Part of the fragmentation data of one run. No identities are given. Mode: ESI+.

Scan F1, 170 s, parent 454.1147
mz,intensity
151.0724,366
165.0881,352
195.0987,497
220.0642,999
227.1247,136
238.0746,322
247.0273,127
264.0540,172
265.0376,271
282.0645,274

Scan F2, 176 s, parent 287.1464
mz,intensity
113.0596,419
151.0725,185
163.0725,999
165.0881,57
181.0831,302
195.0984,111
195.1130,147
223.1077,56
225.1090,151
245.1283,74

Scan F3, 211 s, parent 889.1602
mz,intensity
289.0149,192
290.0231,999
291.0268,244
307.0253,173
504.0858,186
505.0926,192
523.1034,286
531.0728,497
536.0759,318
549.0835,750

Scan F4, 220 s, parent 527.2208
mz,intensity
163.0724,149
165.0881,148
177.0882,78
195.0987,201
207.0987,94
225.1091,57
239.1248,67
416.1519,255
499.2255,68
527.2195,999

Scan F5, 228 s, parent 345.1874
mz,intensity
145.1010,29
163.0724,541
165.0882,31
177.0880,999
178.0921,42
187.1478,53
207.0986,548
239.1246,80
253.1409,31
269.1347,37

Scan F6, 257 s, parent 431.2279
mz,intensity
58.0654,356
74.0600,999
86.0963,335
132.0807,698
187.1440,677
188.0704,780
189.1020,654
217.0969,512
318.1442,908
431.2339,523

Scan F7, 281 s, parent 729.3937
mz,intensity
163.0364,88
229.1561,71
243.1353,162
369.2029,335
370.2061,43
383.1822,999
384.1857,130

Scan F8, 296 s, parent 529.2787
mz,intensity
85.0647,169
113.0595,160
157.1010,169
159.1165,132
265.1583,331
295.2050,122
407.2571,214
453.2263,116
511.2681,179
529.2757,999

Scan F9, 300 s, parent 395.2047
mz,intensity
69.0699,814
85.0283,751
95.0854,881
109.1011,920
119.0854,999
133.1011,885
159.1166,708
221.1532,817
359.1842,741
395.2023,785

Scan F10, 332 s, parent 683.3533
mz,intensity
337.1588,999
338.1615,74
369.1848,217
370.1873,21
683.3538,171

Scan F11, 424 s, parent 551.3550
mz,intensity
86.0963,20
127.0364,10
135.0802,10
171.0626,12
184.0732,225
184.1694,42
185.0769,21
199.0939,14
465.2451,28
551.3552,999

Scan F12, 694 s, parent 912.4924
mz,intensity
410.1405,238
412.1563,892
430.1669,293
484.2137,999
485.2191,186
501.2172,329
502.2241,680
525.2405,254
841.4420,454
912.4926,483

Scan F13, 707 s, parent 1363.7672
mz,intensity
412.1561,229
484.2133,298
502.2241,196
525.2405,136
697.3117,105
769.3844,119
841.4413,193
869.4729,85
912.4918,181
1363.7664,999

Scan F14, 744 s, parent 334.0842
mz,intensity
158.9737,116
252.0303,76
270.0419,693
271.0448,52
288.0525,718
289.0559,56
293.0578,999
294.0612,89
311.0684,264
334.0843,154

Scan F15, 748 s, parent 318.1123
mz,intensity
244.8596,223
253.8805,195
254.0691,122
254.8436,204
272.0803,999
272.8544,471
276.8972,135
290.0910,282
295.0959,170
295.8668,89

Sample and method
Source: Alternaria
Mass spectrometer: Q Exactive
Extract: ethyl acetate
Time: 3 weeks
Method: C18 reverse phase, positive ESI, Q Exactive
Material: fungal culture extract
Study: Chemical and Genetic Fungal Diversity
Keywords: LCMS, ALTERNARIA
